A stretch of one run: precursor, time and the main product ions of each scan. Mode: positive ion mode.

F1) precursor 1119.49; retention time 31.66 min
pico 999.38 intens. 12
pico 1059.38 intens. 100
pico 1119.39 intens. 74

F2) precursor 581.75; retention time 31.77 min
pico 206.93 intens. 6
pico 220.89 intens. 7
pico 272.95 intens. 8
pico 275.18 intens. 6
pico 342.90 intens. 6
pico 348.99 intens. 7
pico 355.18 intens. 7
pico 364.07 intens. 7
pico 372.99 intens. 13
pico 383.08 intens. 11
pico 397.08 intens. 12
pico 400.27 intens. 6
pico 401.21 intens. 9
pico 402.06 intens. 7
pico 423.16 intens. 9
pico 433.17 intens. 6
pico 475.91 intens. 7
pico 489.10 intens. 100
pico 490.20 intens. 24
pico 563.22 intens. 12
pico 564.24 intens. 27
pico 567.12 intens. 46

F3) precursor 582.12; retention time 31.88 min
pico 220.94 intens. 12
pico 259.03 intens. 6
pico 342.93 intens. 5
pico 345.35 intens. 9
pico 373.05 intens. 7
pico 383.00 intens. 10
pico 387.97 intens. 9
pico 397.18 intens. 6
pico 401.07 intens. 5
pico 402.09 intens. 8
pico 411.01 intens. 6
pico 412.89 intens. 6
pico 423.19 intens. 13
pico 475.07 intens. 6
pico 481.29 intens. 6
pico 489.10 intens. 100
pico 490.12 intens. 33
pico 501.72 intens. 10
pico 507.16 intens. 8
pico 563.03 intens. 15
pico 564.15 intens. 11
pico 567.14 intens. 20

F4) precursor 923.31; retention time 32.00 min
pico 537.12 intens. 7
pico 613.09 intens. 37
pico 614.16 intens. 5
pico 643.24 intens. 4
pico 645.04 intens. 100
pico 646.22 intens. 12
pico 865.33 intens. 3
pico 891.45 intens. 4
pico 923.29 intens. 35

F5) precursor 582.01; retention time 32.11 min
pico 220.89 intens. 15
pico 234.85 intens. 5
pico 247.08 intens. 6
pico 273.00 intens. 6
pico 287.14 intens. 10
pico 301.15 intens. 5
pico 325.21 intens. 5
pico 355.10 intens. 5
pico 383.18 intens. 14
pico 388.20 intens. 6
pico 397.03 intens. 11
pico 409.13 intens. 5
pico 411.08 intens. 6
pico 423.18 intens. 8
pico 471.35 intens. 6
pico 475.27 intens. 9
pico 489.13 intens. 100
pico 490.15 intens. 25
pico 502.11 intens. 7
pico 563.22 intens. 21
pico 564.09 intens. 11
pico 567.20 intens. 23

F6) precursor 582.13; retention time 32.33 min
pico 221.01 intens. 9
pico 273.07 intens. 10
pico 307.08 intens. 9
pico 316.59 intens. 8
pico 326.34 intens. 7
pico 361.02 intens. 9
pico 364.22 intens. 10
pico 383.07 intens. 8
pico 394.46 intens. 9
pico 401.11 intens. 23
pico 407.19 intens. 13
pico 423.35 intens. 10
pico 436.91 intens. 9
pico 449.22 intens. 10
pico 489.06 intens. 100
pico 490.17 intens. 7
pico 501.79 intens. 9
pico 536.83 intens. 19
pico 538.17 intens. 8
pico 563.10 intens. 27
pico 564.22 intens. 10
pico 567.09 intens. 22

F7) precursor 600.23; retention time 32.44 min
pico 183.18 intens. 32
pico 221.06 intens. 87
pico 221.71 intens. 43
pico 261.92 intens. 27
pico 287.02 intens. 21
pico 299.18 intens. 47
pico 325.76 intens. 36
pico 360.95 intens. 31
pico 389.93 intens. 26
pico 391.94 intens. 22
pico 401.96 intens. 29
pico 424.45 intens. 29
pico 428.24 intens. 25
pico 430.06 intens. 34
pico 452.95 intens. 30
pico 508.07 intens. 57
pico 563.12 intens. 41
pico 564.22 intens. 44
pico 572.28 intens. 45
pico 582.15 intens. 100
pico 585.28 intens. 43
pico 600.20 intens. 35

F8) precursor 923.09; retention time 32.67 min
pico 418.21 intens. 3
pico 537.23 intens. 5
pico 601.56 intens. 4
pico 613.09 intens. 30
pico 645.06 intens. 100
pico 778.52 intens. 3
pico 803.99 intens. 4
pico 889.73 intens. 6
pico 891.25 intens. 4
pico 921.51 intens. 9
pico 923.36 intens. 25

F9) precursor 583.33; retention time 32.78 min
pico 208.89 intens. 3
pico 221.16 intens. 8
pico 249.01 intens. 4
pico 305.98 intens. 4
pico 315.16 intens. 4
pico 351.06 intens. 3
pico 363.78 intens. 5
pico 388.80 intens. 6
pico 425.14 intens. 8
pico 427.98 intens. 4
pico 429.85 intens. 11
pico 471.10 intens. 4
pico 489.27 intens. 6
pico 490.05 intens. 13
pico 491.14 intens. 100
pico 509.62 intens. 4
pico 548.87 intens. 5
pico 549.91 intens. 4
pico 563.98 intens. 4
pico 565.19 intens. 12
pico 569.23 intens. 5
pico 583.20 intens. 7

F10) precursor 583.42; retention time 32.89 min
pico 218.90 intens. 5
pico 220.96 intens. 15
pico 235.12 intens. 10
pico 247.22 intens. 6
pico 289.20 intens. 5
pico 302.73 intens. 7
pico 337.97 intens. 7
pico 341.18 intens. 6
pico 347.35 intens. 5
pico 352.12 intens. 6
pico 362.04 intens. 7
pico 378.25 intens. 4
pico 389.07 intens. 4
pico 425.02 intens. 5
pico 488.00 intens. 5
pico 490.10 intens. 5
pico 491.08 intens. 100
pico 525.00 intens. 5
pico 547.07 intens. 4
pico 564.07 intens. 5
pico 565.34 intens. 18
pico 566.18 intens. 6

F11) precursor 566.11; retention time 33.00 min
pico 223.03 intens. 29
pico 271.03 intens. 30
pico 272.96 intens. 63
pico 288.94 intens. 60
pico 291.05 intens. 32
pico 327.10 intens. 44
pico 329.18 intens. 35
pico 347.10 intens. 39
pico 360.04 intens. 69
pico 376.97 intens. 33
pico 384.86 intens. 32
pico 400.12 intens. 46
pico 406.99 intens. 32
pico 411.47 intens. 34
pico 412.90 intens. 37
pico 422.35 intens. 47
pico 441.16 intens. 55
pico 459.08 intens. 37
pico 474.21 intens. 42
pico 547.22 intens. 69
pico 548.10 intens. 53
pico 551.32 intens. 100

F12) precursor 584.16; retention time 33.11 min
pico 220.95 intens. 27
pico 240.92 intens. 9
pico 270.94 intens. 7
pico 286.97 intens. 6
pico 305.02 intens. 14
pico 351.94 intens. 13
pico 357.16 intens. 10
pico 363.98 intens. 7
pico 373.16 intens. 5
pico 377.04 intens. 6
pico 398.92 intens. 12
pico 412.04 intens. 6
pico 425.09 intens. 34
pico 425.97 intens. 6
pico 438.03 intens. 21
pico 473.36 intens. 6
pico 491.07 intens. 100
pico 492.14 intens. 49
pico 504.04 intens. 18
pico 527.04 intens. 6
pico 565.22 intens. 18
pico 566.19 intens. 19

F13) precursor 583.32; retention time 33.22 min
pico 209.10 intens. 4
pico 220.91 intens. 16
pico 249.08 intens. 5
pico 274.96 intens. 5
pico 283.97 intens. 3
pico 304.94 intens. 3
pico 316.09 intens. 4
pico 377.89 intens. 5
pico 384.95 intens. 5
pico 389.08 intens. 5
pico 425.09 intens. 5
pico 428.94 intens. 3
pico 489.21 intens. 3
pico 490.10 intens. 11
pico 491.13 intens. 100
pico 526.98 intens. 5
pico 537.22 intens. 4
pico 547.28 intens. 9
pico 563.88 intens. 3
pico 565.07 intens. 21
pico 566.20 intens. 10
pico 583.10 intens. 5

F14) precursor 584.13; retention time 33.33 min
pico 220.92 intens. 21
pico 299.94 intens. 6
pico 329.08 intens. 6
pico 352.00 intens. 18
pico 358.76 intens. 9
pico 363.36 intens. 6
pico 375.01 intens. 5
pico 376.19 intens. 6
pico 377.04 intens. 11
pico 377.97 intens. 11
pico 385.22 intens. 5
pico 389.06 intens. 7
pico 425.04 intens. 9
pico 430.10 intens. 6
pico 438.11 intens. 7
pico 477.06 intens. 10
pico 491.12 intens. 100
pico 492.16 intens. 27
pico 504.19 intens. 16
pico 507.28 intens. 5
pico 565.24 intens. 17
pico 566.10 intens. 8

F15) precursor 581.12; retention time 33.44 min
pico 203.08 intens. 13
pico 220.64 intens. 14
pico 245.80 intens. 18
pico 247.02 intens. 20
pico 273.05 intens. 15
pico 275.09 intens. 15
pico 290.73 intens. 16
pico 298.58 intens. 11
pico 315.14 intens. 13
pico 350.95 intens. 16
pico 355.03 intens. 10
pico 372.96 intens. 17
pico 397.13 intens. 11
pico 401.34 intens. 12
pico 471.35 intens. 18
pico 488.31 intens. 11
pico 489.07 intens. 100
pico 507.28 intens. 21
pico 545.22 intens. 19
pico 551.06 intens. 18
pico 563.33 intens. 30
pico 581.10 intens. 11

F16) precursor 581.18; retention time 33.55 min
pico 206.90 intens. 13
pico 268.78 intens. 9
pico 275.09 intens. 15
pico 287.20 intens. 10
pico 304.71 intens. 10
pico 307.19 intens. 10
pico 328.97 intens. 10
pico 373.24 intens. 28
pico 383.23 intens. 19
pico 385.13 intens. 16
pico 397.00 intens. 10
pico 405.01 intens. 18
pico 411.49 intens. 10
pico 423.03 intens. 13
pico 445.21 intens. 13
pico 463.13 intens. 12
pico 475.24 intens. 11
pico 489.09 intens. 100
pico 507.32 intens. 12
pico 522.33 intens. 9
pico 563.17 intens. 46
pico 581.08 intens. 17

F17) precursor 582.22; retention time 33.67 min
pico 206.87 intens. 16
pico 220.90 intens. 24
pico 234.88 intens. 16
pico 246.94 intens. 29
pico 273.08 intens. 15
pico 275.07 intens. 16
pico 289.11 intens. 14
pico 354.91 intens. 28
pico 357.13 intens. 17
pico 373.07 intens. 29
pico 387.11 intens. 22
pico 399.02 intens. 15
pico 402.01 intens. 19
pico 456.32 intens. 14
pico 489.13 intens. 100
pico 490.24 intens. 38
pico 502.16 intens. 19
pico 525.21 intens. 19
pico 553.34 intens. 20
pico 563.19 intens. 50
pico 564.15 intens. 47
pico 567.29 intens. 46

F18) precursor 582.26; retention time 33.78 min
pico 194.85 intens. 26
pico 202.61 intens. 37
pico 207.19 intens. 35
pico 220.92 intens. 58
pico 270.09 intens. 48
pico 296.10 intens. 32
pico 353.03 intens. 33
pico 355.82 intens. 26
pico 361.07 intens. 49
pico 382.01 intens. 27
pico 383.06 intens. 66
pico 400.94 intens. 40
pico 410.96 intens. 24
pico 425.23 intens. 25
pico 445.09 intens. 25
pico 471.17 intens. 37
pico 489.00 intens. 71
pico 490.10 intens. 100
pico 545.30 intens. 40
pico 553.46 intens. 37
pico 563.03 intens. 94
pico 567.15 intens. 51

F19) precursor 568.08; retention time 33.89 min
pico 198.86 intens. 3
pico 223.10 intens. 5
pico 304.92 intens. 3
pico 320.19 intens. 3
pico 337.95 intens. 36
pico 363.23 intens. 5
pico 415.38 intens. 4
pico 424.33 intens. 4
pico 429.08 intens. 3
pico 430.03 intens. 7
pico 458.01 intens. 3
pico 476.05 intens. 100
pico 531.87 intens. 3
pico 535.44 intens. 3
pico 549.31 intens. 7
pico 550.16 intens. 12

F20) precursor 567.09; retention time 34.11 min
pico 179.24 intens. 5
pico 221.23 intens. 5
pico 247.14 intens. 5
pico 263.14 intens. 6
pico 267.83 intens. 5
pico 343.13 intens. 7
pico 357.07 intens. 5
pico 374.93 intens. 7
pico 389.14 intens. 5
pico 397.08 intens. 5
pico 416.25 intens. 5
pico 427.16 intens. 16
pico 429.11 intens. 9
pico 457.33 intens. 9
pico 465.12 intens. 5
pico 469.03 intens. 5
pico 474.80 intens. 13
pico 481.39 intens. 10
pico 511.02 intens. 7
pico 539.49 intens. 6
pico 549.19 intens. 100
pico 550.23 intens. 5

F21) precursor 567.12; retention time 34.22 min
pico 232.84 intens. 14
pico 251.13 intens. 8
pico 258.96 intens. 12
pico 283.27 intens. 8
pico 291.27 intens. 11
pico 300.84 intens. 7
pico 331.22 intens. 7
pico 349.81 intens. 7
pico 352.83 intens. 7
pico 395.11 intens. 13
pico 398.21 intens. 6
pico 411.14 intens. 8
pico 413.40 intens. 7
pico 427.24 intens. 8
pico 428.88 intens. 10
pico 454.95 intens. 11
pico 456.93 intens. 6
pico 510.97 intens. 9
pico 531.44 intens. 14
pico 549.19 intens. 100
pico 550.54 intens. 8
pico 567.23 intens. 6

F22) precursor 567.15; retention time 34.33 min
pico 218.64 intens. 13
pico 261.10 intens. 17
pico 275.16 intens. 32
pico 280.45 intens. 40
pico 342.67 intens. 12
pico 346.81 intens. 21
pico 351.17 intens. 16
pico 373.44 intens. 15
pico 395.12 intens. 23
pico 412.34 intens. 15
pico 421.20 intens. 14
pico 425.31 intens. 21
pico 427.23 intens. 15
pico 428.99 intens. 43
pico 441.00 intens. 13
pico 444.98 intens. 13
pico 470.35 intens. 12
pico 483.10 intens. 26
pico 497.18 intens. 25
pico 549.33 intens. 100
pico 550.19 intens. 38
pico 567.20 intens. 19

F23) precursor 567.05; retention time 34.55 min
pico 195.02 intens. 33
pico 238.85 intens. 23
pico 267.00 intens. 23
pico 276.25 intens. 39
pico 280.96 intens. 18
pico 329.07 intens. 63
pico 374.08 intens. 27
pico 379.06 intens. 19
pico 408.02 intens. 17
pico 415.00 intens. 20
pico 440.15 intens. 26
pico 443.99 intens. 20
pico 453.03 intens. 43
pico 475.05 intens. 74
pico 487.06 intens. 36
pico 492.05 intens. 34
pico 506.02 intens. 19
pico 523.35 intens. 30
pico 524.81 intens. 34
pico 529.97 intens. 36
pico 549.21 intens. 100
pico 567.06 intens. 84

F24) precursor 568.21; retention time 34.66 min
pico 184.03 intens. 6
pico 185.09 intens. 8
pico 223.17 intens. 10
pico 269.75 intens. 7
pico 282.93 intens. 8
pico 313.05 intens. 7
pico 320.85 intens. 6
pico 323.09 intens. 9
pico 353.80 intens. 6
pico 358.04 intens. 9
pico 427.14 intens. 10
pico 438.81 intens. 6
pico 451.32 intens. 6
pico 475.41 intens. 8
pico 476.06 intens. 100
pico 479.23 intens. 8
pico 484.51 intens. 10
pico 522.99 intens. 8
pico 526.24 intens. 11
pico 549.09 intens. 38
pico 550.13 intens. 7
pico 550.98 intens. 16

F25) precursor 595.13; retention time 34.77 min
pico 217.16 intens. 19
pico 264.82 intens. 14
pico 268.66 intens. 12
pico 285.17 intens. 6
pico 303.06 intens. 11
pico 314.01 intens. 9
pico 353.24 intens. 29
pico 385.02 intens. 28
pico 386.03 intens. 16
pico 389.11 intens. 10
pico 393.25 intens. 10
pico 400.16 intens. 12
pico 411.06 intens. 10
pico 415.75 intens. 16
pico 431.21 intens. 23
pico 441.23 intens. 6
pico 472.70 intens. 21
pico 492.94 intens. 11
pico 527.05 intens. 19
pico 537.14 intens. 28
pico 563.37 intens. 57
pico 595.29 intens. 100

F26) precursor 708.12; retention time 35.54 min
pico 606.48 intens. 5
pico 607.11 intens. 16
pico 636.04 intens. 3
pico 663.08 intens. 100
pico 675.94 intens. 4
pico 690.74 intens. 3
pico 708.29 intens. 9

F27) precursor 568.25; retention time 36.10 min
pico 196.87 intens. 6
pico 207.20 intens. 5
pico 245.00 intens. 5
pico 263.24 intens. 4
pico 265.66 intens. 5
pico 275.18 intens. 4
pico 282.91 intens. 6
pico 323.23 intens. 4
pico 336.05 intens. 4
pico 338.05 intens. 16
pico 343.04 intens. 7
pico 363.04 intens. 4
pico 387.09 intens. 4
pico 413.13 intens. 7
pico 429.79 intens. 7
pico 458.25 intens. 3
pico 476.02 intens. 100
pico 484.01 intens. 4
pico 492.99 intens. 4
pico 523.27 intens. 5
pico 549.27 intens. 14
pico 550.20 intens. 4

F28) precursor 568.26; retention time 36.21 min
pico 200.98 intens. 7
pico 207.16 intens. 5
pico 235.15 intens. 5
pico 250.95 intens. 8
pico 253.06 intens. 7
pico 258.63 intens. 4
pico 264.91 intens. 6
pico 282.98 intens. 4
pico 284.84 intens. 6
pico 287.96 intens. 5
pico 290.11 intens. 5
pico 305.09 intens. 4
pico 322.66 intens. 4
pico 337.05 intens. 4
pico 337.88 intens. 24
pico 372.05 intens. 5
pico 401.43 intens. 4
pico 430.06 intens. 11
pico 476.05 intens. 100
pico 536.01 intens. 5
pico 549.21 intens. 10
pico 550.24 intens. 12

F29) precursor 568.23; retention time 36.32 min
pico 197.21 intens. 4
pico 209.14 intens. 5
pico 210.95 intens. 8
pico 235.03 intens. 4
pico 236.96 intens. 4
pico 259.17 intens. 6
pico 264.76 intens. 3
pico 278.16 intens. 5
pico 323.17 intens. 5
pico 338.02 intens. 29
pico 343.28 intens. 4
pico 414.93 intens. 6
pico 426.99 intens. 6
pico 428.16 intens. 5
pico 429.03 intens. 7
pico 430.08 intens. 11
pico 458.13 intens. 4
pico 475.15 intens. 8
pico 476.07 intens. 100
pico 494.09 intens. 6
pico 549.15 intens. 10
pico 550.27 intens. 14

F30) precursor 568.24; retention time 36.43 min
pico 184.82 intens. 3
pico 220.99 intens. 4
pico 269.98 intens. 3
pico 288.85 intens. 4
pico 291.12 intens. 4
pico 330.99 intens. 4
pico 338.07 intens. 23
pico 375.16 intens. 4
pico 397.53 intens. 4
pico 415.24 intens. 3
pico 428.12 intens. 4
pico 430.07 intens. 4
pico 461.07 intens. 3
pico 475.11 intens. 7
pico 476.08 intens. 100
pico 532.10 intens. 3
pico 549.14 intens. 11
pico 550.15 intens. 15

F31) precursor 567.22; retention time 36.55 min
pico 170.87 intens. 9
pico 192.81 intens. 8
pico 207.36 intens. 8
pico 234.94 intens. 10
pico 278.09 intens. 7
pico 292.92 intens. 10
pico 330.91 intens. 8
pico 356.97 intens. 11
pico 360.24 intens. 14
pico 360.95 intens. 6
pico 373.88 intens. 8
pico 409.17 intens. 7
pico 413.13 intens. 9
pico 425.11 intens. 7
pico 427.05 intens. 10
pico 444.98 intens. 7
pico 457.13 intens. 8
pico 461.22 intens. 7
pico 474.66 intens. 19
pico 483.19 intens. 9
pico 549.24 intens. 100
pico 567.23 intens. 13

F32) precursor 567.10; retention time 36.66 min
pico 172.99 intens. 8
pico 208.74 intens. 10
pico 246.38 intens. 10
pico 251.19 intens. 9
pico 322.94 intens. 6
pico 337.27 intens. 7
pico 357.59 intens. 8
pico 373.04 intens. 9
pico 380.98 intens. 8
pico 391.06 intens. 6
pico 409.22 intens. 22
pico 415.01 intens. 10
pico 427.03 intens. 8
pico 442.49 intens. 8
pico 475.01 intens. 19
pico 480.23 intens. 6
pico 483.12 intens. 10
pico 511.28 intens. 6
pico 531.16 intens. 6
pico 549.15 intens. 100
pico 550.13 intens. 6
pico 551.86 intens. 6

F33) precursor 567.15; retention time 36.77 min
pico 186.98 intens. 10
pico 209.04 intens. 10
pico 269.15 intens. 10
pico 287.60 intens. 13
pico 317.15 intens. 17
pico 397.10 intens. 10
pico 400.67 intens. 13
pico 408.97 intens. 10
pico 411.20 intens. 11
pico 427.24 intens. 16
pico 429.04 intens. 10
pico 431.18 intens. 10
pico 432.19 intens. 10
pico 445.15 intens. 12
pico 449.31 intens. 14
pico 475.00 intens. 16
pico 482.89 intens. 11
pico 511.22 intens. 17
pico 531.24 intens. 17
pico 548.41 intens. 22
pico 549.25 intens. 100
pico 550.52 intens. 14

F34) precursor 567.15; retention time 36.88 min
pico 171.01 intens. 8
pico 184.92 intens. 7
pico 201.14 intens. 8
pico 208.91 intens. 7
pico 223.19 intens. 8
pico 235.05 intens. 12
pico 260.85 intens. 9
pico 304.85 intens. 23
pico 341.96 intens. 9
pico 343.13 intens. 28
pico 359.07 intens. 10
pico 399.04 intens. 8
pico 413.01 intens. 23
pico 414.97 intens. 13
pico 426.99 intens. 27
pico 435.20 intens. 10
pico 455.11 intens. 9
pico 475.09 intens. 40
pico 483.14 intens. 8
pico 531.00 intens. 12
pico 548.42 intens. 13
pico 549.22 intens. 100

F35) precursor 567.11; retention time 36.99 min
pico 170.88 intens. 8
pico 173.02 intens. 9
pico 222.99 intens. 6
pico 235.16 intens. 7
pico 263.06 intens. 7
pico 267.22 intens. 13
pico 275.02 intens. 10
pico 277.03 intens. 13
pico 317.04 intens. 7
pico 338.99 intens. 9
pico 364.94 intens. 15
pico 395.01 intens. 14
pico 396.98 intens. 7
pico 408.87 intens. 8
pico 412.98 intens. 6
pico 429.07 intens. 11
pico 465.15 intens. 9
pico 474.87 intens. 21
pico 483.09 intens. 11
pico 511.07 intens. 7
pico 531.23 intens. 13
pico 549.22 intens. 100

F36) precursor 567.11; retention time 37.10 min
pico 170.38 intens. 6
pico 175.04 intens. 8
pico 211.17 intens. 6
pico 212.81 intens. 7
pico 222.92 intens. 5
pico 259.04 intens. 9
pico 265.03 intens. 6
pico 287.06 intens. 14
pico 375.15 intens. 6
pico 394.84 intens. 6
pico 408.91 intens. 6
pico 413.66 intens. 10
pico 414.38 intens. 6
pico 426.91 intens. 14
pico 432.64 intens. 5
pico 461.37 intens. 6
pico 469.32 intens. 8
pico 475.03 intens. 17
pico 530.99 intens. 21
pico 549.23 intens. 100
pico 550.70 intens. 6
pico 566.89 intens. 9

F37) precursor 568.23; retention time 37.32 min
pico 174.96 intens. 6
pico 195.31 intens. 6
pico 206.19 intens. 5
pico 209.08 intens. 6
pico 209.83 intens. 5
pico 210.93 intens. 8
pico 220.78 intens. 9
pico 222.94 intens. 6
pico 255.03 intens. 5
pico 275.09 intens. 7
pico 317.70 intens. 5
pico 343.63 intens. 6
pico 397.00 intens. 8
pico 409.04 intens. 5
pico 413.39 intens. 5
pico 427.93 intens. 7
pico 430.16 intens. 6
pico 476.11 intens. 100
pico 510.63 intens. 5
pico 512.29 intens. 5
pico 549.23 intens. 24
pico 550.16 intens. 23

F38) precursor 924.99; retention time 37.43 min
pico 371.84 intens. 9
pico 538.24 intens. 9
pico 577.73 intens. 17
pico 598.36 intens. 15
pico 599.11 intens. 14
pico 614.00 intens. 33
pico 614.83 intens. 20
pico 645.06 intens. 21
pico 646.29 intens. 100
pico 647.21 intens. 13
pico 653.09 intens. 12
pico 670.38 intens. 7
pico 681.52 intens. 14
pico 767.66 intens. 8
pico 799.34 intens. 21
pico 854.53 intens. 15
pico 869.18 intens. 7
pico 879.08 intens. 8
pico 888.10 intens. 13
pico 889.20 intens. 9
pico 907.08 intens. 38
pico 923.28 intens. 62

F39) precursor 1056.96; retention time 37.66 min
pico 746.88 intens. 8
pico 778.83 intens. 7
pico 997.20 intens. 8
pico 998.33 intens. 14
pico 1042.25 intens. 3
pico 1056.73 intens. 100

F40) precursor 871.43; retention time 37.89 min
pico 253.72 intens. 34
pico 428.74 intens. 13
pico 493.59 intens. 4
pico 532.87 intens. 33
pico 591.60 intens. 37
pico 592.47 intens. 13
pico 593.26 intens. 86
pico 615.39 intens. 8
pico 662.79 intens. 6
pico 792.39 intens. 12
pico 812.33 intens. 7
pico 824.31 intens. 3
pico 840.28 intens. 8
pico 852.15 intens. 8
pico 853.28 intens. 36
pico 869.74 intens. 25
pico 871.22 intens. 100

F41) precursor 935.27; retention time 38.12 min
pico 581.01 intens. 8
pico 597.01 intens. 9
pico 612.16 intens. 6
pico 613.16 intens. 7
pico 618.06 intens. 5
pico 625.01 intens. 100
pico 655.12 intens. 27
pico 656.17 intens. 14
pico 657.12 intens. 78
pico 705.96 intens. 6
pico 784.24 intens. 9
pico 846.23 intens. 5
pico 867.55 intens. 7
pico 875.40 intens. 17
pico 888.22 intens. 4
pico 898.14 intens. 5
pico 902.18 intens. 10
pico 903.11 intens. 51
pico 908.15 intens. 6
pico 916.24 intens. 6
pico 917.00 intens. 14
pico 935.25 intens. 9

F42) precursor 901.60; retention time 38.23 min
pico 349.90 intens. 3
pico 514.14 intens. 5
pico 516.98 intens. 5
pico 537.19 intens. 3
pico 565.42 intens. 3
pico 579.16 intens. 4
pico 580.14 intens. 6
pico 591.05 intens. 97
pico 592.03 intens. 3
pico 618.76 intens. 4
pico 621.03 intens. 9
pico 622.15 intens. 9
pico 623.15 intens. 100
pico 624.16 intens. 24
pico 815.77 intens. 6
pico 829.05 intens. 7
pico 840.90 intens. 3
pico 841.50 intens. 10
pico 868.28 intens. 6
pico 869.25 intens. 39
pico 870.08 intens. 11
pico 901.50 intens. 51

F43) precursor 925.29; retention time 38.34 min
pico 400.55 intens. 4
pico 453.17 intens. 6
pico 559.42 intens. 5
pico 571.36 intens. 7
pico 603.10 intens. 9
pico 619.20 intens. 3
pico 637.16 intens. 8
pico 645.19 intens. 17
pico 646.08 intens. 32
pico 647.03 intens. 24
pico 647.94 intens. 6
pico 690.49 intens. 5
pico 743.16 intens. 5
pico 756.49 intens. 4
pico 798.47 intens. 8
pico 821.02 intens. 3
pico 832.85 intens. 11
pico 845.33 intens. 9
pico 906.10 intens. 5
pico 907.23 intens. 7
pico 908.38 intens. 6
pico 925.20 intens. 100

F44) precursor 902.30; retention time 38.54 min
pico 376.10 intens. 16
pico 531.43 intens. 18
pico 533.47 intens. 3
pico 538.46 intens. 6
pico 559.10 intens. 10
pico 581.17 intens. 11
pico 591.18 intens. 67
pico 622.95 intens. 100
pico 623.97 intens. 39
pico 823.04 intens. 20
pico 827.25 intens. 20
pico 869.12 intens. 38
pico 870.05 intens. 61
pico 883.33 intens. 11
pico 884.46 intens. 3

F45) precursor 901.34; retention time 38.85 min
pico 530.84 intens. 7
pico 590.91 intens. 35
pico 623.07 intens. 100
pico 869.05 intens. 25
pico 870.30 intens. 4
pico 884.25 intens. 11
pico 901.19 intens. 6

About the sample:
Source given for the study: six distinct collections of cyanobacteria
Instrument: LCQ Classic
Preparation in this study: Cyanobacterial extracts fractionated into nine fractions by polarity; LC-MS/MS on an LCQ Classic.
Sample: fraction: F
Title: Molecular networking as a dereplication strategy-Figure 3
